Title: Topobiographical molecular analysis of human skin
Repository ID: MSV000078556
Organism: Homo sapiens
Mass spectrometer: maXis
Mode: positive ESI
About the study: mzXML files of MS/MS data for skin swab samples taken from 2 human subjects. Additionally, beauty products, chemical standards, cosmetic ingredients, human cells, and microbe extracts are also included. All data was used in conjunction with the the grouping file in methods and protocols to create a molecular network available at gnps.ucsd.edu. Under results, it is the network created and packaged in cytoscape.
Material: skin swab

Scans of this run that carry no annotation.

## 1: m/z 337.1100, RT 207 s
- 335.181[100]
- 259.125[45]
- 253.057[47]
- 245.109[57]
- 241.065[58]
- 236.115[45]
- 230.086[47]
- 227.131[74]
- 215.971[53]
- 107.054[47]

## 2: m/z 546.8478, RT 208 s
- 538.318[70]
- 481.294[29]
- 338.104[32]
- 337.103[90]
- 296.694[29]
- 295.696[27]
- 265.167[33]
- 233.080[39]
- 221.139[26]
- 133.085[100]

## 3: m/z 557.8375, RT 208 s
- 557.833[100]
- 555.852[50]
- 555.349[67]
- 549.813[11]
- 549.318[31]
- 547.836[11]
- 547.340[15]
- 546.832[23]
- 177.109[10]
- 133.084[19]

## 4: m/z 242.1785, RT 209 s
- 242.175[100]
- 229.080[6]
- 205.194[8]
- 201.111[12]
- 138.128[8]
- 135.082[5]
- 132.064[5]
- 125.098[5]
- 125.060[6]
- 117.095[5]

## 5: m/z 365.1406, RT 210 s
- 365.135[100]
- 363.168[5]
- 334.669[3]
- 292.193[3]
- 213.105[3]
- 211.061[3]
- 201.057[3]
- 197.059[3]
- 180.075[3]
- 161.060[3]

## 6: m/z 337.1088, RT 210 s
- 337.104[100]
- 335.222[6]
- 335.183[19]
- 303.154[4]
- 234.130[4]
- 232.108[4]
- 215.129[4]
- 172.052[4]
- 137.100[4]
- 94.063[4]

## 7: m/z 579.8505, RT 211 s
- 577.873[89]
- 577.366[100]
- 571.833[21]
- 569.863[21]
- 568.854[85]
- 512.197[16]
- 367.144[17]
- 365.135[17]
- 337.105[18]
- 133.085[72]

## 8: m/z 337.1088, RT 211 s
- 337.104[100]
- 335.181[9]
- 335.145[5]
- 306.102[5]
- 301.184[8]
- 261.085[5]
- 255.188[5]
- 229.218[6]
- 206.087[6]
- 137.100[6]

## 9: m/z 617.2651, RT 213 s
- 617.258[100]
- 615.289[7]
- 615.234[6]
- 614.743[14]
- 614.249[13]
- 365.136[5]
- 361.055[4]
- 337.106[5]
- 205.083[4]
- 105.071[6]

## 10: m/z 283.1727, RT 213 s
- 253.096[9]
- 251.116[9]
- 213.924[9]
- 189.130[33]
- 187.111[9]
- 167.119[9]
- 147.082[13]
- 115.073[10]
- 108.052[16]
- 107.049[100]

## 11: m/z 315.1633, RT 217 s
- 295.128[15]
- 277.122[13]
- 253.084[12]
- 211.074[22]
- 183.081[18]
- 149.059[100]
- 133.065[15]
- 108.051[10]
- 107.050[47]
- 105.033[35]

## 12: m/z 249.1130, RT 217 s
- 247.088[77]
- 247.052[80]
- 179.025[66]
- 161.094[100]
- 156.085[66]
- 152.062[86]
- 137.051[86]
- 129.070[71]
- 120.028[83]
- 99.044[74]

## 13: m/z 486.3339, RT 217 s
- 469.302[95]
- 397.828[55]
- 387.247[56]
- 367.232[51]
- 239.146[56]
- 191.130[75]
- 173.118[100]
- 129.093[80]
- 103.078[51]
- 95.050[55]

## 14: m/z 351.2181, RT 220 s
- 351.214[100]
- 349.194[26]
- 335.102[9]
- 333.161[9]
- 310.152[9]
- 259.135[9]
- 143.082[10]
- 117.039[11]
- 115.055[9]
- 105.033[11]

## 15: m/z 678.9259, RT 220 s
- 677.326[6]
- 637.001[6]
- 552.653[6]
- 517.313[6]
- 367.135[10]
- 366.140[18]
- 365.137[100]
- 337.102[47]
- 335.185[7]
- 321.231[6]

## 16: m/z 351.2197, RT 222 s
- 349.200[100]
- 269.146[41]
- 263.092[39]
- 249.143[41]
- 247.105[39]
- 247.071[46]
- 211.066[39]
- 200.125[46]
- 173.133[38]
- 140.080[39]

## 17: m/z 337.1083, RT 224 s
- 337.104[100]
- 335.182[17]
- 303.154[5]
- 256.043[5]
- 246.059[5]
- 239.147[6]
- 237.053[12]
- 140.117[4]
- 133.058[5]
- 130.061[6]

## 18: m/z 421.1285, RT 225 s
- 419.241[16]
- 419.206[8]
- 339.261[7]
- 240.070[11]
- 224.056[9]
- 223.059[14]
- 222.055[100]
- 203.075[8]
- 199.125[7]
- 110.077[7]

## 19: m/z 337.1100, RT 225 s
- 335.180[100]
- 304.159[11]
- 272.170[12]
- 234.124[11]
- 141.107[11]
- 137.130[13]
- 137.102[13]
- 135.075[12]
- 120.081[16]
- 101.061[10]

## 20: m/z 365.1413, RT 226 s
- 365.136[100]
- 363.181[3]
- 363.090[3]
- 293.212[3]
- 205.069[3]
- 190.074[3]
- 187.098[5]
- 185.110[3]
- 159.081[3]
- 141.959[3]

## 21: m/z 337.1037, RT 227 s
- 337.105[100]
- 335.238[6]
- 335.186[16]
- 335.136[4]
- 321.174[4]
- 289.102[5]
- 241.111[5]
- 208.096[4]
- 177.093[4]
- 166.087[4]

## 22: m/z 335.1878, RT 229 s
- 333.205[57]
- 296.204[52]
- 286.057[50]
- 278.822[55]
- 265.035[59]
- 243.133[50]
- 223.124[50]
- 149.059[100]
- 119.018[52]
- 101.025[59]

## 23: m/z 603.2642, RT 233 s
- 601.541[9]
- 367.144[13]
- 366.137[34]
- 365.135[100]
- 353.239[5]
- 331.208[5]
- 262.108[7]
- 261.103[12]
- 199.116[5]
- 137.079[5]

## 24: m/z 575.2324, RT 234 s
- 560.195[6]
- 535.148[6]
- 416.927[7]
- 365.134[9]
- 364.224[6]
- 338.110[18]
- 337.199[9]
- 337.104[100]
- 261.110[30]
- 177.109[7]

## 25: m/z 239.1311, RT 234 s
- 208.084[3]
- 203.112[3]
- 185.028[3]
- 165.081[3]
- 164.079[22]
- 164.013[3]
- 163.075[100]
- 135.079[4]
- 106.038[9]
- 105.034[61]

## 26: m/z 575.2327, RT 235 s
- 573.284[14]
- 506.923[11]
- 415.191[9]
- 365.140[26]
- 355.211[9]
- 338.107[22]
- 337.104[100]
- 329.188[9]
- 262.110[15]
- 261.109[65]

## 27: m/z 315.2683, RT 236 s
- 315.265[5]
- 253.105[2]
- 213.204[16]
- 212.200[100]
- 201.144[3]
- 175.030[3]
- 150.063[7]
- 149.061[39]
- 143.087[4]
- 105.033[11]

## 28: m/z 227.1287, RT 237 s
- 227.125[100]
- 218.127[5]
- 216.070[5]
- 153.094[6]
- 150.062[5]
- 149.130[5]
- 149.061[15]
- 144.962[5]
- 125.096[7]
- 105.033[9]

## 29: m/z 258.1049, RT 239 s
- 258.101[52]
- 240.130[12]
- 239.127[46]
- 197.009[3]
- 179.000[4]
- 164.078[14]
- 163.075[100]
- 160.989[6]
- 106.038[6]
- 105.033[42]

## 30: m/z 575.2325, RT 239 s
- 474.660[7]
- 358.084[9]
- 340.068[37]
- 338.107[21]
- 337.103[100]
- 334.171[7]
- 262.111[11]
- 261.110[35]
- 179.002[7]
- 160.992[11]

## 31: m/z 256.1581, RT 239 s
- 239.128[2]
- 164.078[10]
- 163.076[100]
- 106.037[2]
- 105.034[26]

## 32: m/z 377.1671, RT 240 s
- 375.210[12]
- 375.135[10]
- 359.200[11]
- 289.132[9]
- 259.125[9]
- 259.098[13]
- 258.100[100]
- 211.896[9]
- 179.005[9]
- 105.035[10]

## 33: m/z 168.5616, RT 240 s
- 166.060[29]
- 153.092[24]
- 133.023[14]
- 125.095[24]
- 115.055[18]
- 111.043[30]
- 107.087[48]
- 105.032[100]
- 101.023[26]
- 99.041[31]

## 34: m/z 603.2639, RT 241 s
- 603.255[10]
- 601.248[41]
- 555.226[5]
- 377.017[5]
- 366.139[22]
- 365.137[100]
- 354.701[6]
- 315.184[5]
- 282.978[5]
- 261.110[25]

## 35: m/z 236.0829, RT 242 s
- 236.081[100]
- 203.021[4]
- 163.075[96]
- 163.021[5]
- 156.072[6]
- 155.071[4]
- 145.018[6]
- 141.022[5]
- 117.092[6]
- 105.033[31]

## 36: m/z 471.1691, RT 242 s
- 471.164[100]
- 468.278[13]
- 355.207[9]
- 344.917[9]
- 334.102[9]
- 277.207[10]
- 261.109[10]
- 215.031[9]
- 132.101[10]
- 109.099[16]

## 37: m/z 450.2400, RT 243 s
- 450.233[9]
- 435.212[4]
- 434.210[18]
- 433.207[100]
- 389.177[3]
- 236.080[5]
- 173.080[4]
- 155.070[21]
- 127.075[3]
- 111.044[6]

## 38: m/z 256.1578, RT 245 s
- 239.126[6]
- 197.083[7]
- 179.002[4]
- 164.077[11]
- 163.075[100]
- 145.071[3]
- 118.093[3]
- 117.091[10]
- 117.000[4]
- 105.034[22]

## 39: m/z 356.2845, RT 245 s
- 356.281[100]
- 354.230[22]
- 353.226[9]
- 303.185[12]
- 258.098[14]
- 253.016[9]
- 202.118[9]
- 163.077[14]
- 153.000[10]
- 140.146[16]

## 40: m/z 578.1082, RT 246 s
- 533.299[13]
- 365.135[29]
- 338.110[21]
- 337.104[100]
- 312.197[9]
- 265.164[12]
- 262.112[17]
- 261.109[96]
- 243.150[13]
- 199.125[13]

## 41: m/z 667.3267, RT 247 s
- 650.309[23]
- 649.303[61]
- 434.210[30]
- 433.205[100]
- 323.169[21]
- 261.132[19]
- 217.107[41]
- 173.080[47]
- 155.070[68]
- 111.044[29]

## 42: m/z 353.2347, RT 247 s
- 353.229[100]
- 351.213[10]
- 335.225[6]
- 322.109[5]
- 300.100[10]
- 290.109[7]
- 289.113[29]
- 245.083[6]
- 182.065[5]
- 100.992[6]

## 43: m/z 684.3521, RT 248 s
- 684.343[83]
- 649.302[80]
- 434.208[42]
- 433.206[100]
- 389.181[43]
- 353.229[64]
- 323.171[48]
- 217.106[42]
- 173.080[68]
- 155.071[79]

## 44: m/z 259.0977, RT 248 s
- 259.094[100]
- 237.088[7]
- 234.955[6]
- 218.091[8]
- 189.195[7]
- 184.083[7]
- 164.075[11]
- 153.017[8]
- 123.080[7]
- 113.062[7]

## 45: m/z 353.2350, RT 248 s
- 351.205[100]
- 322.115[55]
- 293.204[55]
- 267.101[55]
- 258.115[53]
- 252.210[51]
- 229.158[51]
- 152.059[68]
- 119.007[53]
- 100.990[55]

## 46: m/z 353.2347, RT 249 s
- 351.217[100]
- 351.173[65]
- 320.231[38]
- 315.189[38]
- 267.173[45]
- 237.124[42]
- 229.122[49]
- 191.076[37]
- 181.090[37]
- 139.114[38]

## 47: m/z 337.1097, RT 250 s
- 335.288[54]
- 335.217[100]
- 291.164[48]
- 211.092[48]
- 205.117[63]
- 173.078[48]
- 170.101[52]
- 165.091[61]
- 149.060[80]
- 105.072[61]

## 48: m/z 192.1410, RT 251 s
- 192.139[100]
- 184.099[5]
- 177.093[5]
- 152.059[5]
- 149.969[7]
- 120.054[9]
- 119.049[26]
- 105.033[12]
- 94.855[6]
- 91.055[5]

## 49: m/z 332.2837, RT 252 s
- 315.271[13]
- 314.270[10]
- 296.262[9]
- 276.202[8]
- 235.987[8]
- 235.074[8]
- 216.131[8]
- 150.061[16]
- 149.060[100]
- 105.033[28]

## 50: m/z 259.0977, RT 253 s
- 257.251[100]
- 241.112[50]
- 164.077[95]
- 163.074[39]
- 139.076[40]
- 131.061[44]
- 117.002[39]
- 113.070[39]
- 105.034[40]
- 97.071[48]

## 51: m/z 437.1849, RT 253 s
- 435.265[98]
- 378.156[57]
- 377.157[100]
- 310.699[31]
- 219.100[29]
- 189.119[29]
- 184.078[33]
- 179.144[28]
- 175.114[28]
- 105.072[28]

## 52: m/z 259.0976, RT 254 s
- 237.225[64]
- 217.115[59]
- 207.147[52]
- 205.183[59]
- 205.117[55]
- 164.080[100]
- 163.073[88]
- 140.037[50]
- 136.126[64]
- 103.050[52]

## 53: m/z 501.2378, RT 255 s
- 356.163[10]
- 285.825[12]
- 262.116[21]
- 261.107[100]
- 210.114[18]
- 204.108[11]
- 193.113[11]
- 177.110[22]
- 146.102[10]
- 133.085[18]

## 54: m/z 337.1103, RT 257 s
- 337.106[100]
- 335.217[10]
- 295.127[3]
- 255.194[4]
- 235.129[4]
- 182.036[4]
- 181.912[3]
- 176.110[3]
- 148.125[4]
- 105.070[3]

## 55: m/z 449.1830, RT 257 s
- 449.180[100]
- 447.243[13]
- 433.211[10]
- 430.894[8]
- 289.064[8]
- 225.112[9]
- 197.112[9]
- 155.098[10]
- 149.097[8]
- 133.076[8]

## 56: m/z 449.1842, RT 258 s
- 449.179[100]
- 447.232[10]
- 391.205[9]
- 365.125[12]
- 299.151[8]
- 297.173[8]
- 280.132[10]
- 187.102[11]
- 141.091[8]
- 105.031[10]

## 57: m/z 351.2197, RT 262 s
- 349.177[90]
- 333.205[81]
- 299.203[84]
- 257.116[81]
- 229.116[87]
- 220.022[100]
- 163.114[77]
- 105.031[81]
- 91.055[90]
- 83.119[90]

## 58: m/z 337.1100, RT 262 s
- 335.220[75]
- 335.181[100]
- 304.075[32]
- 295.178[34]
- 258.080[34]
- 231.040[37]
- 201.102[32]
- 191.161[38]
- 149.090[30]
- 126.101[34]

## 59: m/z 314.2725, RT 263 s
- 296.248[10]
- 285.029[8]
- 279.244[11]
- 278.248[34]
- 157.085[10]
- 150.062[10]
- 149.059[100]
- 138.098[8]
- 136.072[8]
- 105.034[20]

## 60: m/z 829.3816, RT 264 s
- 557.132[11]
- 395.079[22]
- 378.077[16]
- 377.070[100]
- 279.068[9]
- 255.231[20]
- 243.048[18]
- 171.036[13]
- 127.037[10]
- 121.068[9]

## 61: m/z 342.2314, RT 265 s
- 339.213[9]
- 324.210[13]
- 249.194[23]
- 207.104[9]
- 205.106[9]
- 183.073[9]
- 171.107[13]
- 164.080[13]
- 163.075[100]
- 105.034[41]

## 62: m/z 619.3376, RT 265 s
- 619.328[94]
- 243.151[22]
- 221.139[35]
- 177.112[100]
- 168.106[18]
- 155.097[22]
- 146.093[31]
- 133.086[95]
- 124.080[35]
- 102.068[21]

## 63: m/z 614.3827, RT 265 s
- 325.114[16]
- 256.233[35]
- 255.232[100]
- 237.223[13]
- 221.139[20]
- 177.112[34]
- 168.106[13]
- 146.092[34]
- 133.086[37]
- 124.080[27]

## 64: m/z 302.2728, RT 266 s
- 285.267[7]
- 284.259[13]
- 267.250[25]
- 266.247[100]
- 249.222[10]
- 248.236[10]
- 237.238[6]
- 236.235[12]
- 225.148[9]
- 183.171[10]

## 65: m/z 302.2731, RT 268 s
- 284.255[21]
- 267.250[27]
- 266.247[100]
- 264.229[8]
- 246.224[7]
- 238.212[7]
- 236.237[23]
- 235.227[7]
- 183.173[21]
- 155.142[7]

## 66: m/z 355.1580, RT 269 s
- 353.231[49]
- 295.133[100]
- 253.126[34]
- 253.083[28]
- 237.088[15]
- 212.081[22]
- 211.076[64]
- 199.076[28]
- 163.077[15]
- 131.048[18]

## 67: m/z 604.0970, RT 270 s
- 365.136[99]
- 309.191[26]
- 287.177[28]
- 265.162[34]
- 243.148[28]
- 221.136[100]
- 190.117[22]
- 177.111[48]
- 168.107[27]
- 133.086[42]

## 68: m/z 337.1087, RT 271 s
- 337.104[100]
- 317.188[4]
- 291.174[3]
- 282.059[3]
- 281.131[3]
- 234.100[4]
- 211.076[8]
- 173.091[4]
- 157.087[3]
- 136.056[4]

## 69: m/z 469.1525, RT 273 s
- 469.148[100]
- 467.256[14]
- 351.190[7]
- 309.204[8]
- 300.184[7]
- 261.104[10]
- 259.161[8]
- 253.127[7]
- 123.040[7]
- 110.031[8]

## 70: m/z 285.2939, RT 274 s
- 262.069[23]
- 261.239[22]
- 243.230[38]
- 241.238[41]
- 240.231[100]
- 216.061[23]
- 209.092[23]
- 205.192[19]
- 115.079[22]
- 95.087[23]

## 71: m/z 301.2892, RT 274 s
- 267.165[4]
- 258.093[4]
- 241.236[17]
- 240.232[100]
- 240.193[5]
- 159.119[4]
- 139.112[4]
- 113.056[8]
- 111.079[4]
- 99.058[4]

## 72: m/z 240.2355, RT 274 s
- 240.233[100]
- 230.101[3]
- 206.950[3]
- 201.819[3]
- 191.073[3]
- 164.081[4]
- 163.077[13]
- 160.075[3]
- 159.052[3]
- 105.032[9]

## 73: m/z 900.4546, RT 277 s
- 900.442[97]
- 883.414[38]
- 777.348[31]
- 649.308[27]
- 261.135[27]
- 217.108[39]
- 173.081[70]
- 156.074[26]
- 155.070[100]
- 113.057[32]

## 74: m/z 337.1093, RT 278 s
- 335.221[100]
- 318.188[39]
- 307.085[37]
- 275.195[40]
- 239.137[40]
- 176.866[39]
- 159.113[39]
- 125.098[37]
- 123.036[37]
- 117.067[42]

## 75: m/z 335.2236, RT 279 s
- 335.219[100]
- 317.205[25]
- 316.281[45]
- 303.060[25]
- 248.119[25]
- 169.161[26]
- 150.063[32]
- 149.058[53]
- 120.081[26]
- 101.949[24]

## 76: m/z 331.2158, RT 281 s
- 279.195[23]
- 189.115[27]
- 177.161[12]
- 171.102[38]
- 157.085[11]
- 155.105[9]
- 150.062[12]
- 149.059[100]
- 125.096[11]
- 105.033[41]

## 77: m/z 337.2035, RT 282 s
- 335.217[100]
- 319.226[56]
- 318.174[58]
- 316.283[60]
- 313.094[53]
- 285.049[53]
- 278.135[51]
- 275.202[51]
- 133.089[62]
- 131.086[53]

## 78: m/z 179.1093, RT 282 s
- 179.107[100]
- 177.091[5]
- 175.109[5]
- 165.056[5]
- 161.094[21]
- 138.070[5]
- 123.044[23]
- 106.034[4]
- 105.034[9]
- 86.946[4]

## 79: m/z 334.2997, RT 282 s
- 334.300[30]
- 317.290[26]
- 316.281[41]
- 314.302[19]
- 261.215[21]
- 150.063[53]
- 149.059[100]
- 123.078[17]
- 106.036[44]
- 105.035[52]

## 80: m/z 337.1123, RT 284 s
- 335.226[100]
- 335.187[35]
- 319.193[68]
- 313.724[39]
- 296.683[35]
- 218.200[38]
- 215.034[36]
- 195.105[64]
- 141.065[38]
- 111.041[33]

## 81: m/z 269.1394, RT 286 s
- 269.137[100]
- 267.154[40]
- 249.178[15]
- 245.071[12]
- 229.146[11]
- 223.216[11]
- 174.980[9]
- 163.077[10]
- 148.031[10]
- 95.087[10]

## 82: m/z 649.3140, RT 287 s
- 649.305[100]
- 338.112[16]
- 337.104[37]
- 177.110[11]
- 173.081[20]
- 155.069[45]
- 146.094[10]
- 133.085[12]
- 124.086[12]
- 111.042[16]

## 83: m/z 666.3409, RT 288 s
- 666.335[100]
- 650.306[22]
- 649.306[86]
- 217.103[11]
- 173.079[16]
- 156.075[18]
- 155.070[64]
- 147.079[12]
- 127.074[13]
- 111.044[24]

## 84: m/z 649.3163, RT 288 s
- 647.418[19]
- 382.115[16]
- 365.132[18]
- 344.231[18]
- 338.108[29]
- 337.106[100]
- 156.071[19]
- 155.072[22]
- 133.087[36]
- 111.044[27]

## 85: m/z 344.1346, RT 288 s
- 344.133[18]
- 327.207[10]
- 326.251[8]
- 286.181[7]
- 164.078[14]
- 163.075[100]
- 158.098[9]
- 155.078[7]
- 105.094[7]
- 105.034[40]

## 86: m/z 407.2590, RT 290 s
- 407.253[100]
- 390.248[23]
- 389.242[27]
- 365.138[12]
- 334.658[11]
- 265.149[13]
- 243.139[10]
- 195.074[13]
- 121.040[25]
- 119.091[12]

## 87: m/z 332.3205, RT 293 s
- 315.163[9]
- 279.226[11]
- 270.278[8]
- 261.001[8]
- 190.072[8]
- 159.145[7]
- 150.097[7]
- 149.060[100]
- 105.034[10]
- 98.988[10]

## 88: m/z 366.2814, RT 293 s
- 364.277[33]
- 335.248[33]
- 243.096[45]
- 232.129[33]
- 183.100[35]
- 181.060[33]
- 156.078[100]
- 153.019[31]
- 110.072[71]
- 93.049[33]

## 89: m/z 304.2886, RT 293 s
- 304.285[100]
- 286.272[6]
- 256.263[16]
- 211.086[2]
- 211.049[2]
- 191.106[3]
- 173.094[2]
- 155.107[2]
- 122.079[3]
- 113.101[2]

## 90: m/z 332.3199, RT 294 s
- 312.284[8]
- 295.281[15]
- 294.276[12]
- 261.222[10]
- 200.046[7]
- 150.060[6]
- 149.059[100]
- 106.039[8]
- 105.033[28]
- 91.057[6]

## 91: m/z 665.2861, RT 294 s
- 665.279[100]
- 629.375[4]
- 547.020[3]
- 455.922[4]
- 321.205[4]
- 308.697[3]
- 265.152[3]
- 177.117[3]
- 149.062[4]
- 127.076[5]

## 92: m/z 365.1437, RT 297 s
- 363.172[16]
- 355.811[17]
- 349.258[18]
- 348.254[100]
- 345.139[17]
- 329.282[18]
- 278.056[18]
- 209.081[26]
- 136.086[17]
- 100.042[20]

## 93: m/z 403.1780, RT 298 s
- 403.174[100]
- 401.240[4]
- 287.083[3]
- 279.101[3]
- 220.090[4]
- 200.136[4]
- 190.181[5]
- 178.998[4]
- 149.131[3]
- 116.054[4]

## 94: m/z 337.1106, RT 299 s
- 335.218[100]
- 301.218[27]
- 253.143[27]
- 235.053[32]
- 217.136[28]
- 183.100[27]
- 177.091[27]
- 153.088[28]
- 147.065[34]
- 109.105[37]

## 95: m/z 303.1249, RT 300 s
- 301.139[43]
- 293.129[32]
- 288.210[79]
- 287.203[100]
- 279.334[34]
- 242.120[33]
- 181.077[30]
- 137.132[35]
- 105.037[43]
- 95.049[34]

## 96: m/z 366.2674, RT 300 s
- 363.712[13]
- 349.255[18]
- 348.255[100]
- 337.158[12]
- 319.232[12]
- 256.103[11]
- 244.109[12]
- 204.096[11]
- 203.143[11]
- 153.096[11]

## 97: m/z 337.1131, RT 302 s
- 335.221[100]
- 329.105[17]
- 260.301[16]
- 249.094[16]
- 223.133[16]
- 220.875[16]
- 207.156[16]
- 139.114[16]
- 137.095[16]
- 132.964[16]

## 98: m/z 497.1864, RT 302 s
- 479.297[57]
- 393.123[53]
- 261.110[100]
- 243.154[63]
- 236.179[51]
- 191.087[53]
- 181.093[53]
- 121.035[57]
- 109.065[59]
- 105.068[51]

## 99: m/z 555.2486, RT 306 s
- 495.213[100]
- 477.248[70]
- 453.971[61]
- 382.294[61]
- 364.220[64]
- 362.715[93]
- 326.840[68]
- 131.084[73]
- 117.068[59]
- 105.074[84]

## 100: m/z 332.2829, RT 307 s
- 332.278[26]
- 330.301[15]
- 285.183[10]
- 279.235[15]
- 151.062[11]
- 150.062[32]
- 149.059[100]
- 119.087[10]
- 105.033[22]
- 104.070[15]
